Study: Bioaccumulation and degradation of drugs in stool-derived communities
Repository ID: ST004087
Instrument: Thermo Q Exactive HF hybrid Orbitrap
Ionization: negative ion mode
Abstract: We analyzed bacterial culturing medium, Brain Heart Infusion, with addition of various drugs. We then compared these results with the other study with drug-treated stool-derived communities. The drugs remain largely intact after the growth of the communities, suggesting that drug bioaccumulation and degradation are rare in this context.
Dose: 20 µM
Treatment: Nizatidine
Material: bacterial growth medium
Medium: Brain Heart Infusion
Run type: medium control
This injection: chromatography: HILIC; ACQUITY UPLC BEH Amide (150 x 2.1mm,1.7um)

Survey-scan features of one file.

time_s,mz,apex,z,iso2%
163,217.976,2.6e5,-,-
163,260.114,2.6e5,-,-
163,201.099,2.6e5,-,-
163,351.087,2.6e5,-,-
163,132.923,2.4e5,-,-
163,542.162,2.3e5,-,-
163,180.066,1.8e5,-,-
163,290.179,1.4e5,-,-
163,429.163,1.4e5,-,-
163,358.173,1.4e5,-,-
163,101.933,1.3e5,-,-
163,613.267,1.6e6,1,-
163,369.043,1.4e6,-,-
163,295.094,1.2e6,-,-
163,182.057,8.8e5,-,-
163,266.078,4.2e5,-,-
163,294.110,3.3e5,-,-
163,372.105,2.8e5,-,-
163,380.147,2.3e5,-,-
163,185.006,1.9e5,-,-
163,335.146,1.9e5,-,-
163,288.120,7.6e5,-,-
163,607.215,3.7e5,-,-
163,263.107,3.2e5,-,-
163,357.178,2.6e5,-,-
163,415.147,1.6e5,-,-
164,489.203,1.1e6,-,-
164,163.024,8.1e5,-,-
164,811.423,7.8e5,1,-
164,385.137,7.0e5,-,-
164,569.295,4.9e5,-,-
164,866.391,3.7e5,-,-
164,366.131,3.1e5,-,-
164,470.189,2.2e5,-,-
164,448.242,2.2e5,-,-
164,557.222,2.1e5,-,-
164,420.199,1.8e5,-,-
164,422.178,6.9e5,-,-
164,188.056,5.0e5,-,-
164,456.210,4.3e5,-,-
164,336.121,4.1e5,-,-
164,330.094,3.2e5,-,-
164,514.252,3.0e5,-,-
164,660.313,2.8e5,-,-
164,295.006,2.0e5,-,-
164,352.064,1.9e5,-,-
164,165.079,1.9e5,-,-
164,526.252,1.8e5,-,-
164,494.199,1.6e5,-,-
164,488.237,1.6e5,-,-
164,215.033,1.5e5,-,-
164,273.055,1.4e5,-,-
164,91.049,1.4e5,-,-
164,383.059,1.4e5,-,-
164,470.226,1.3e5,-,-
165,543.279,1.3e6,1,-
165,308.126,9.4e5,-,-
165,317.098,7.6e5,-,-
165,333.150,6.6e5,1,-
165,371.121,5.7e5,-,-
165,241.131,4.3e5,-,-
165,357.251,4.1e5,-,-
165,374.119,4.0e5,-,-
165,476.216,3.5e5,-,-
165,296.102,3.2e5,-,-
165,216.099,3.0e5,-,-
165,204.051,2.9e5,-,-
165,478.192,2.9e5,-,-
165,410.106,2.4e5,-,-
165,213.088,2.1e5,-,-
165,355.162,2.1e5,-,-
165,323.121,2.0e5,-,-
165,530.247,1.9e5,-,-
165,386.059,1.8e5,-,-
165,360.050,1.8e5,-,-
165,204.088,1.7e5,-,-
165,347.146,1.6e5,-,-
165,413.070,1.2e6,1,-
165,560.258,5.5e5,1,-
165,324.120,3.1e5,-,-
165,361.173,2.8e5,-,-
165,261.100,2.8e5,-,-
165,566.752,2.6e5,2,-
165,351.141,2.4e5,-,-
165,359.194,2.3e5,-,-
165,541.263,2.1e5,-,-
165,657.322,2.0e5,-,-
165,314.136,1.9e5,-,-
166,210.088,1.2e6,-,-
166,209.066,1.0e6,-,-
166,685.320,9.9e5,2,-
166,341.109,3.7e5,-,-
166,420.235,2.8e5,-,-
166,455.102,2.2e5,-,-
166,343.235,2.1e5,-,-
166,343.126,2.0e5,-,-
166,355.235,1.7e5,-,-
166,252.018,1.7e5,-,-
166,507.157,1.4e5,-,-
166,555.352,1.3e5,-,-
166,746.357,6.3e5,1,-
166,251.079,4.4e5,-,-
166,444.210,3.8e5,-,-
166,506.273,2.8e5,-,-
166,716.349,2.5e5,-,-
166,307.115,2.3e5,-,-
166,583.201,2.3e5,-,-
166,275.125,2.2e5,-,-
166,645.311,2.2e5,-,-
166,325.018,1.9e5,-,-
166,473.153,1.7e5,-,-
166,233.155,1.5e5,-,-
167,210.992,1.5e6,-,-
167,284.137,1.0e6,-,-
167,224.023,8.2e5,-,-
167,166.034,5.2e5,-,-
167,270.121,4.9e5,-,-
167,430.194,4.2e5,-,-
167,500.237,4.1e5,-,-
167,224.077,3.2e5,-,-
167,366.215,2.1e5,-,-
167,459.172,1.8e5,-,-
167,452.179,1.6e5,-,-
167,146.938,1.5e5,-,-
167,338.184,5.1e5,-,-
167,691.236,3.3e5,-,-
167,385.257,2.4e5,-,-
167,216.110,1.9e5,-,-
167,229.083,1.2e6,-,-
167,504.148,1.1e6,1,-
167,318.131,7.7e5,-,-
167,320.173,6.4e5,-,-
167,428.215,5.6e5,-,-
167,572.115,4.7e5,-,-
167,407.168,4.1e5,1,-
167,263.071,3.4e5,-,-
167,278.088,2.1e5,-,-
167,343.162,2.0e5,-,-
167,421.246,1.9e5,-,-
167,75.525,1.7e5,-,-
167,339.087,1.7e5,-,-
167,457.194,1.3e5,-,-
168,517.214,1.4e6,1,-
168,387.189,9.4e5,-,-
168,188.104,5.4e5,-,-
168,513.232,4.3e5,-,-
168,549.088,4.2e5,-,-
168,369.044,4.0e5,-,-
168,287.136,3.6e5,-,-
168,353.183,3.3e5,-,-
168,447.210,3.0e5,-,-
168,327.167,2.8e5,-,-
168,216.051,2.7e5,-,-
168,444.174,2.6e5,-,-
168,264.109,2.3e5,-,-
168,571.273,2.1e5,-,-
168,101.071,1.9e5,-,-
168,381.153,1.5e5,-,-
168,402.200,1.5e5,-,-
168,549.279,1.4e5,-,-
168,499.253,1.5e6,1,-
168,74.024,1.5e6,-,-
168,392.114,1.2e6,-,-
168,253.131,1.2e6,-,-
168,290.136,8.9e5,-,-
168,304.152,8.8e5,-,-
168,72.008,7.2e5,-,-
168,431.179,6.5e5,-,-
168,180.981,5.2e5,-,-
168,406.183,3.3e5,-,-
168,445.194,3.2e5,-,-
168,331.178,3.1e5,-,-
168,180.077,2.5e5,-,-
168,303.083,2.5e5,-,-
168,210.007,2.4e5,-,-
168,435.236,1.9e5,-,-
168,432.210,1.3e5,-,-
168,300.120,1.3e5,-,-
169,403.149,1.0e6,-,-
169,246.110,7.0e5,-,-
169,238.987,6.7e5,-,-
169,429.199,6.0e5,-,-
169,546.735,5.6e5,-,-
169,111.019,5.6e5,-,-
169,586.286,5.5e5,-,-
169,604.248,4.4e5,-,-
169,132.042,3.9e5,-,-
169,295.094,3.6e5,-,-
169,211.001,3.3e5,-,-
169,272.126,2.3e5,-,-
169,268.050,1.8e5,-,-
169,808.306,1.8e5,-,-
169,396.189,1.6e5,-,-
169,273.121,1.5e5,-,-
169,288.120,1.5e6,1,-
169,191.029,9.7e5,-,-
169,131.073,8.3e5,-,-
169,195.992,6.7e5,-,-
169,389.168,6.2e5,-,-
169,85.028,4.5e5,-,-
